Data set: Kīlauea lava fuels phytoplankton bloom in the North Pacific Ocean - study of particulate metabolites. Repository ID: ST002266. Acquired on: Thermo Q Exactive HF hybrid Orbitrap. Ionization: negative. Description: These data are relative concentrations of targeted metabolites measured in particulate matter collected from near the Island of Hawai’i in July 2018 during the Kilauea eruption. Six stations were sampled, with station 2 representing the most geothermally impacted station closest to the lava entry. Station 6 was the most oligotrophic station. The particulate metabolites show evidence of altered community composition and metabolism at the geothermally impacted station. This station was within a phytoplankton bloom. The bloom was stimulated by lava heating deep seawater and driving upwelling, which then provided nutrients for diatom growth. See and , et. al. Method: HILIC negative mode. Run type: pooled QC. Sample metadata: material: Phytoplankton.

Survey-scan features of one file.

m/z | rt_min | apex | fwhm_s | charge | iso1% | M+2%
383.096 | 2.07 | 1.2e6 | 7 | 1 | 16 | -
199.007 | 2.13 | 8.7e5 | 5 | 1 | 10 | -
61.987 | 2.15 | 3.5e6 | 11 | - | - | -
249.977 | 2.15 | 8.0e5 | 77 | - | - | -
93.033 | 2.15 | 3.6e5 | 36 | - | - | -
180.033 | 2.16 | 6.2e5 | 5 | - | - | -
106.040 | 2.16 | 5.6e5 | 4 | - | - | -
60.869 | 2.18 | 3.8e5 | 8 | - | - | -
115.075 | 2.20 | 4.9e6 | 5 | 1 | 7 | -
61.987 | 2.23 | 3.2e6 | 6 | - | - | -
60.983 | 2.23 | 5.5e5 | 15 | - | - | -
116.933 | 2.24 | 4.5e5 | 129 | - | - | -
91.021 | 2.26 | 1.9e7 | 5 | 1 | 2 | 3
74.990 | 2.26 | 2.8e6 | 5 | - | - | -
92.021 | 2.26 | 1.0e6 | 5 | - | - | -
93.000 | 2.26 | 6.7e5 | 5 | - | - | -
131.070 | 2.27 | 8.7e5 | 4 | - | - | -
237.125 | 2.29 | 1.7e6 | 129 | - | - | -
173.118 | 2.29 | 4.3e5 | 4 | - | - | -
135.044 | 2.29 | 4.2e5 | 4 | - | - | -
101.060 | 2.30 | 1.8e6 | 4 | - | - | -
106.040 | 2.30 | 1.3e6 | 5 | - | - | -
169.008 | 2.30 | 6.0e5 | 5 | - | - | -
209.045 | 2.34 | 7.1e5 | 5 | - | - | -
166.054 | 2.35 | 4.5e6 | 545 | - | - | -
74.993 | 2.35 | 4.9e5 | 14 | - | - | -
61.987 | 2.38 | 4.0e6 | 7 | - | - | -
170.996 | 2.38 | 5.7e5 | 258 | - | - | -
60.983 | 2.40 | 6.1e5 | 23 | - | - | -
106.040 | 2.40 | 4.7e5 | 5 | - | - | -
61.987 | 2.54 | 4.0e6 | 12 | - | - | -
61.987 | 2.63 | 4.0e6 | 10 | - | - | -
61.115 | 2.68 | 3.7e5 | 49 | - | - | -
60.983 | 2.85 | 6.3e5 | 10 | - | - | -
106.040 | 2.90 | 5.5e5 | 4 | - | - | -
124.990 | 2.91 | 3.4e6 | 12 | 1 | 3 | 5
96.959 | 2.93 | 2.3e6 | 12 | - | - | -
121.028 | 3.02 | 8.9e5 | 46 | - | - | -
337.907 | 3.08 | 7.2e6 | 38 | 1 | 3 | -
60.983 | 3.08 | 6.6e5 | 22 | - | - | -
125.899 | 3.08 | 4.2e5 | 14 | - | - | -
428.837 | 3.10 | 1.4e6 | 12 | - | - | -
216.830 | 3.10 | 4.4e5 | 10 | - | - | -
214.832 | 3.11 | 1.1e6 | 10 | - | - | -
212.834 | 3.11 | 9.7e5 | 10 | - | - | -
123.901 | 3.11 | 9.6e5 | 15 | - | - | -
294.800 | 3.11 | 9.4e5 | 8 | - | - | -
346.872 | 3.11 | 3.9e5 | 17 | - | - | -
114.935 | 3.13 | 1.2e7 | 10 | 1 | 2 | 44
203.869 | 3.13 | 2.9e6 | 8 | 1 | 3 | 91
292.802 | 3.13 | 6.5e5 | 9 | - | - | -
207.865 | 3.13 | 5.8e5 | 7 | - | - | -
303.766 | 3.13 | 5.7e5 | 9 | - | - | -
437.803 | 3.13 | 3.8e5 | 12 | - | - | -
426.839 | 3.14 | 1.7e6 | 13 | 1 | 5 | -
296.798 | 3.14 | 4.6e5 | 7 | - | - | -
517.770 | 3.14 | 4.0e5 | 9 | - | - | -
116.928 | 3.16 | 1.5e6 | 12 | - | - | -
339.905 | 3.17 | 3.2e6 | 37 | - | - | -
106.040 | 3.17 | 8.5e5 | 5 | - | - | -
560.876 | 3.17 | 6.1e5 | 38 | - | - | -
75.008 | 3.17 | 3.6e5 | 53 | - | - | -
114.935 | 3.32 | 2.9e6 | 11 | - | - | -
196.910 | 3.36 | 5.7e5 | 14 | - | - | -
60.983 | 3.38 | 5.5e5 | 7 | - | - | -
106.040 | 3.49 | 3.8e5 | 4 | - | - | -
60.983 | 3.60 | 5.5e5 | 12 | - | - | -
87.044 | 3.64 | 4.0e5 | 180 | - | - | -
61.987 | 3.69 | 3.2e6 | 22 | - | - | -
76.969 | 3.74 | 2.1e6 | 102 | - | - | -
60.983 | 3.77 | 6.7e5 | 27 | - | - | -
116.927 | 3.80 | 1.6e6 | 105 | - | - | -
106.040 | 3.82 | 5.2e5 | 9 | - | - | -
248.973 | 3.83 | 4.1e7 | 407 | - | - | -
106.040 | 4.00 | 5.1e5 | 6 | - | - | -
110.975 | 4.02 | 2.2e6 | 12 | - | - | -
60.869 | 4.02 | 4.1e5 | 10 | - | - | -
60.008 | 4.13 | 8.0e5 | 21 | - | - | -
106.040 | 4.13 | 4.5e5 | 8 | - | - | -
82.953 | 4.14 | 1.2e6 | 10 | - | - | -
84.950 | 4.14 | 4.8e5 | 10 | - | - | -
61.987 | 4.22 | 3.1e6 | 15 | - | - | -
60.869 | 4.27 | 4.2e5 | 20 | - | - | -
114.935 | 4.31 | 3.4e6 | 7 | - | - | -
116.933 | 4.31 | 1.6e6 | 7 | - | - | -
261.096 | 4.31 | 4.4e5 | 26 | - | - | -
123.901 | 4.35 | 5.1e5 | 39 | - | - | -
560.876 | 4.38 | 6.0e5 | 41 | - | - | -
337.906 | 4.39 | 5.4e6 | 45 | 1 | 3 | 46
114.935 | 4.39 | 3.5e6 | 6 | - | - | -
116.933 | 4.39 | 1.7e6 | 6 | - | - | -
426.839 | 4.39 | 6.6e5 | 21 | - | - | -
205.867 | 4.39 | 4.5e5 | 20 | - | - | -
203.869 | 4.39 | 4.3e5 | 20 | - | - | -
428.837 | 4.41 | 5.6e5 | 20 | - | - | -
61.987 | 4.42 | 6.3e6 | 18 | - | - | -
106.040 | 4.44 | 7.6e5 | 4 | - | - | -
114.935 | 4.47 | 3.1e6 | 6 | 1 | 3 | 45
60.983 | 4.47 | 5.3e5 | 17 | - | - | -
61.001 | 4.50 | 6.1e5 | 5 | - | - | -
60.982 | 4.50 | 4.8e5 | 5 | - | - | -
139.031 | 4.59 | 3.6e5 | 23 | - | - | -
61.987 | 4.61 | 2.8e6 | 4 | - | - | -
60.983 | 4.61 | 5.9e5 | 15 | - | - | -
134.046 | 4.68 | 1.6e6 | 32 | - | - | -
61.987 | 4.71 | 3.2e6 | 6 | - | - | -
61.987 | 4.79 | 3.0e6 | 5 | - | - | -
93.000 | 4.79 | 6.0e5 | 12 | - | - | -
172.957 | 4.81 | 1.9e6 | 161 | - | - | -
154.947 | 4.81 | 1.3e6 | 162 | - | - | -
60.983 | 4.87 | 4.8e5 | 11 | - | - | -
126.904 | 4.99 | 1.5e7 | 9 | - | - | -
316.739 | 5.01 | 1.3e6 | 8 | - | - | -
215.838 | 5.01 | 6.1e5 | 11 | - | - | -
318.738 | 5.01 | 5.7e5 | 8 | - | - | -
60.983 | 5.01 | 5.4e5 | 9 | - | - | -
60.869 | 5.01 | 4.0e5 | 14 | - | - | -
71.013 | 5.07 | 8.7e5 | 43 | - | - | -
106.040 | 5.12 | 1.7e6 | 5 | - | - | -
83.024 | 5.12 | 7.5e5 | 4 | - | - | -
61.987 | 5.13 | 2.2e7 | 16 | - | - | -
209.949 | 5.13 | 8.0e5 | 7 | 1 | 11 | 11
146.965 | 5.13 | 5.4e5 | 10 | - | - | -
60.983 | 5.15 | 6.2e5 | 7 | - | - | -
235.954 | 5.15 | 4.4e5 | 18 | - | - | -
114.935 | 5.20 | 1.4e6 | 10 | - | - | -
114.935 | 5.30 | 1.3e6 | 125 | - | - | -
60.869 | 5.30 | 3.5e5 | 14 | - | - | -
106.040 | 5.37 | 7.3e5 | 4 | - | - | -
83.024 | 5.37 | 5.0e5 | 5 | - | - | -
60.983 | 5.43 | 5.9e5 | 25 | - | - | -
60.869 | 5.47 | 3.6e5 | 7 | - | - | -
179.087 | 5.54 | 2.5e6 | 29 | - | - | -
180.094 | 5.55 | 3.8e5 | 21 | - | - | -
61.987 | 5.57 | 4.5e6 | 15 | - | - | -
106.040 | 5.57 | 5.0e5 | 5 | - | - | -
116.933 | 5.60 | 6.1e5 | 89 | - | - | -
172.007 | 5.60 | 4.1e5 | 16 | - | - | -
60.869 | 5.61 | 3.5e5 | 10 | - | - | -
61.987 | 5.66 | 3.8e6 | 13 | - | - | -
111.019 | 5.72 | 4.3e5 | 27 | - | - | -
60.983 | 5.74 | 6.0e5 | 7 | - | - | -
60.983 | 5.96 | 5.3e5 | 6 | - | - | -
96.976 | 5.97 | 4.7e5 | 271 | - | - | -
268.946 | 6.05 | 4.6e5 | 30 | - | - | -
94.979 | 6.07 | 1.7e7 | 370 | 1 | 2 | -
61.002 | 6.13 | 5.0e5 | 7 | - | - | -
61.987 | 6.14 | 2.9e6 | 11 | - | - | -
106.040 | 6.14 | 1.7e6 | 4 | - | - | -
83.024 | 6.14 | 5.8e5 | 4 | - | - | -
60.983 | 6.14 | 5.7e5 | 13 | - | - | -
106.040 | 6.32 | 8.9e5 | 4 | - | - | -
83.024 | 6.32 | 3.9e5 | 5 | - | - | -
89.023 | 6.33 | 6.8e5 | 23 | - | - | -
79.956 | 6.33 | 4.8e5 | 35 | - | - | -
60.983 | 6.36 | 5.4e5 | 15 | - | - | -
60.983 | 6.42 | 5.5e5 | 11 | - | - | -
106.040 | 6.42 | 4.6e5 | 4 | - | - | -
60.869 | 6.42 | 3.6e5 | 11 | - | - | -
61.987 | 6.44 | 5.0e6 | 18 | - | - | -
116.927 | 6.53 | 1.2e6 | 40 | - | - | -
61.987 | 6.55 | 3.4e6 | 7 | - | - | -
61.987 | 6.67 | 3.6e6 | 7 | - | - | -
140.985 | 6.67 | 3.7e5 | 22 | - | - | -
96.976 | 6.72 | 4.9e5 | 43 | - | - | -
60.983 | 6.73 | 5.7e5 | 27 | - | - | -
61.987 | 6.78 | 4.2e6 | 9 | - | - | -
96.976 | 6.82 | 4.0e5 | 5 | - | - | -
60.869 | 6.85 | 4.1e5 | 12 | - | - | -
96.976 | 6.90 | 4.5e5 | 20 | - | - | -
60.983 | 6.96 | 5.3e5 | 16 | - | - | -
60.008 | 7.04 | 1.3e6 | 175 | - | - | -
154.947 | 7.13 | 2.2e6 | 120 | - | - | -
172.957 | 7.15 | 3.2e6 | 119 | - | - | -
194.905 | 7.17 | 1.0e6 | 121 | - | - | -
116.927 | 7.18 | 1.2e6 | 58 | - | - | -
60.983 | 7.18 | 5.8e5 | 10 | - | - | -
232.925 | 7.18 | 4.9e5 | 18 | - | - | -
61.987 | 7.20 | 3.9e6 | 26 | - | - | -
126.997 | 7.24 | 5.3e5 | 4 | - | - | -
106.040 | 7.26 | 6.2e5 | 4 | - | - | -
123.901 | 7.29 | 4.1e5 | 67 | - | - | -
124.990 | 7.30 | 1.7e7 | 12 | 1 | 2 | 21
60.983 | 7.30 | 6.3e5 | 12 | - | - | -
106.980 | 7.30 | 4.5e5 | 11 | - | - | -
79.956 | 7.32 | 8.1e5 | 10 | - | - | -
61.987 | 7.33 | 2.5e6 | 4 | - | - | -
61.987 | 7.39 | 3.1e6 | 5 | - | - | -
128.034 | 7.39 | 3.1e6 | 10 | 1 | 6 | -
60.008 | 7.39 | 2.0e6 | 23 | 1 | 6 | -
61.115 | 7.39 | 5.4e5 | 40 | - | - | -
60.869 | 7.39 | 4.9e5 | 10 | - | - | -
151.062 | 7.39 | 3.9e5 | 16 | - | - | -
61.001 | 7.41 | 7.2e5 | 60 | - | - | -
61.995 | 7.42 | 6.8e6 | 564 | - | - | -
96.976 | 7.42 | 5.3e5 | 22 | - | - | -
169.098 | 7.42 | 3.8e5 | 67 | - | - | -
116.071 | 7.44 | 5.1e5 | 17 | - | - | -
60.992 | 7.48 | 4.4e8 | 567 | - | - | -
106.040 | 7.50 | 9.7e5 | 5 | - | - | -
